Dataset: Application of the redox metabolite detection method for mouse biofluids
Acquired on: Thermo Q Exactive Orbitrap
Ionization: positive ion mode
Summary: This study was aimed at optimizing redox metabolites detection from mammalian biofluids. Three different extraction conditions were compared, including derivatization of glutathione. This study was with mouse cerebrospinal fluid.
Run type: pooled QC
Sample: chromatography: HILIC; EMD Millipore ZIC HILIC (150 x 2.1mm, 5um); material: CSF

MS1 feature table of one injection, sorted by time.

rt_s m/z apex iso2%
264 294.122 2.9e4 -
264 249.206 2.9e4 -
264 144.175 2.6e4 -
264 866.812 2.6e4 -
264 336.105 2.4e4 -
264 74.079 2.3e4 -
264 140.107 2.3e4 -
264 99.055 2.3e4 -
265 225.196 3.1e4 -
265 535.264 3.0e4 -
265 115.075 3.0e4 -
267 125.096 2.5e4 -
268 574.494 3.3e4 -
268 297.180 2.9e4 -
268 287.221 2.5e4 -
270 449.294 3.7e4 -
270 907.848 3.3e4 -
270 358.233 2.5e4 -
270 197.154 2.5e4 -
270 832.239 2.2e4 -
270 144.066 2.1e4 -
270 111.117 1.9e4 -
271 279.180 3.2e4 -
271 162.076 3.1e4 -
271 804.943 3.0e4 -
271 131.118 2.8e4 -
271 138.055 2.1e4 -
271 118.065 1.9e4 -
273 825.772 4.0e4 -
273 369.351 2.6e4 -
273 109.101 2.4e4 -
273 277.237 2.4e4 -
273 482.272 2.1e4 -
274 448.350 2.8e4 -
274 174.112 2.6e4 -
276 430.953 3.7e4 -
276 236.113 2.8e4 -
276 126.066 2.4e4 -
276 221.074 2.1e4 -
276 127.075 1.9e4 -
277 278.269 3.6e4 -
277 404.236 2.8e4 -
277 436.303 2.5e4 -
277 340.268 2.4e4 -
277 792.705 2.4e4 -
277 229.086 2.1e4 -
277 275.164 2.0e4 -
277 138.103 1.8e4 -
279 289.273 3.5e4 -
279 439.382 2.2e4 -
280 358.201 4.0e4 -
280 682.596 2.9e4 -
280 527.434 2.8e4 -
280 360.977 2.7e4 -
280 708.512 2.6e4 -
280 196.126 2.6e4 -
280 185.092 2.2e4 -
280 191.111 2.0e4 -
282 444.308 3.9e4 -
282 288.253 3.2e4 -
282 376.060 2.8e4 -
282 686.200 2.6e4 -
282 217.107 2.1e4 -
282 638.570 2.1e4 -
282 299.053 2.0e4 -
283 115.075 2.3e4 -
285 74.099 2.5e4 -
285 123.092 2.3e4 -
285 170.118 2.2e4 -
285 79.021 2.1e4 -
285 113.071 2.0e4 -
285 227.175 2.0e4 -
286 159.100 2.6e4 -
286 797.740 2.4e4 -
286 129.066 2.2e4 -
286 120.089 2.2e4 -
288 444.404 2.9e4 -
288 340.267 2.7e4 -
288 685.615 2.6e4 -
288 208.191 2.6e4 -
288 795.724 2.5e4 -
288 91.054 2.4e4 -
288 136.076 2.2e4 -
288 304.205 2.0e4 -
288 221.138 1.9e4 -
289 160.181 3.2e4 -
289 317.149 2.9e4 -
289 107.070 2.6e4 -
289 710.628 2.4e4 -
289 934.874 2.4e4 -
289 432.387 2.1e4 -
291 432.237 3.8e4 -
291 275.258 3.8e4 -
291 306.300 3.8e4 -
291 355.284 2.7e4 -
291 445.119 2.6e4 -
291 437.080 2.4e4 -
291 144.065 2.2e4 -
291 388.342 2.1e4 -
291 355.224 2.1e4 -
291 154.097 1.9e4 -
291 173.201 1.8e4 -
292 577.413 4.0e4 -
292 122.096 3.2e4 -
292 224.185 2.8e4 -
292 502.917 2.4e4 -
292 547.902 2.3e4 -
292 212.164 2.2e4 -
294 172.141 2.8e4 -
294 193.159 2.0e4 -
294 193.002 2.0e4 -
294 356.221 1.9e4 -
295 140.107 2.9e4 -
295 708.512 2.9e4 -
295 127.112 2.7e4 -
295 173.154 2.6e4 -
295 300.201 2.1e4 -
297 273.253 3.4e4 -
297 135.080 3.2e4 -
297 629.553 2.6e4 -
297 293.174 2.5e4 -
297 180.159 2.1e4 -
297 179.128 2.1e4 -
298 766.689 2.8e4 -
298 239.128 2.8e4 -
298 168.149 1.8e4 -
300 461.272 2.5e4 -
300 180.102 2.3e4 -
300 142.086 2.3e4 -
300 127.123 2.1e4 -
300 183.138 1.8e4 -
301 658.508 2.9e4 -
301 262.165 2.7e4 -
301 168.946 2.4e4 -
301 821.740 2.4e4 -
301 166.107 2.0e4 -
303 150.128 2.3e4 -
304 256.175 2.7e4 -
304 196.126 2.6e4 -
304 284.206 2.1e4 -
307 657.584 3.6e4 -
307 319.284 2.6e4 -
307 183.149 2.6e4 -
307 346.310 2.6e4 -
307 143.118 2.5e4 -
307 272.258 2.5e4 -
307 195.138 1.8e4 -
309 217.107 2.7e4 -
309 160.181 2.3e4 -
309 230.175 2.1e4 -
309 138.055 2.0e4 -
309 118.065 1.9e4 -
310 212.149 2.7e4 -
310 305.171 2.5e4 -
310 241.059 2.3e4 -
310 478.389 2.3e4 -
310 425.364 2.1e4 -
310 340.268 2.1e4 -
310 459.415 1.7e4 -
312 229.199 2.3e4 -
312 180.159 2.3e4 -
312 125.096 2.1e4 -
313 242.284 3.5e4 -
313 360.977 2.5e4 -
313 189.148 1.9e4 -
315 138.103 2.4e4 -
316 448.350 3.8e4 -
316 157.122 3.0e4 -
316 360.222 2.9e4 -
316 169.086 2.8e4 -
316 466.409 1.8e4 -
316 254.175 1.6e4 -
318 103.956 2.6e4 -
318 220.182 2.6e4 -
318 182.104 2.6e4 -
318 126.103 2.3e4 -
318 210.181 2.1e4 -
318 766.689 2.1e4 -
318 212.164 2.1e4 -
318 329.159 2.0e4 -
319 315.165 2.9e4 -
319 293.195 2.6e4 -
319 224.185 2.3e4 -
319 156.102 1.9e4 -
321 126.091 2.2e4 -
321 444.404 2.1e4 -
322 294.122 3.1e4 -
322 464.144 2.8e4 -
322 740.674 2.7e4 -
322 88.022 2.4e4 -
322 136.112 2.2e4 -
322 482.272 1.8e4 -
324 280.162 3.6e4 -
324 367.005 3.4e4 -
324 221.074 2.8e4 -
324 120.089 2.5e4 -
324 179.128 2.1e4 -
325 173.119 3.4e4 -
325 535.265 2.7e4 -
325 832.238 2.5e4 -
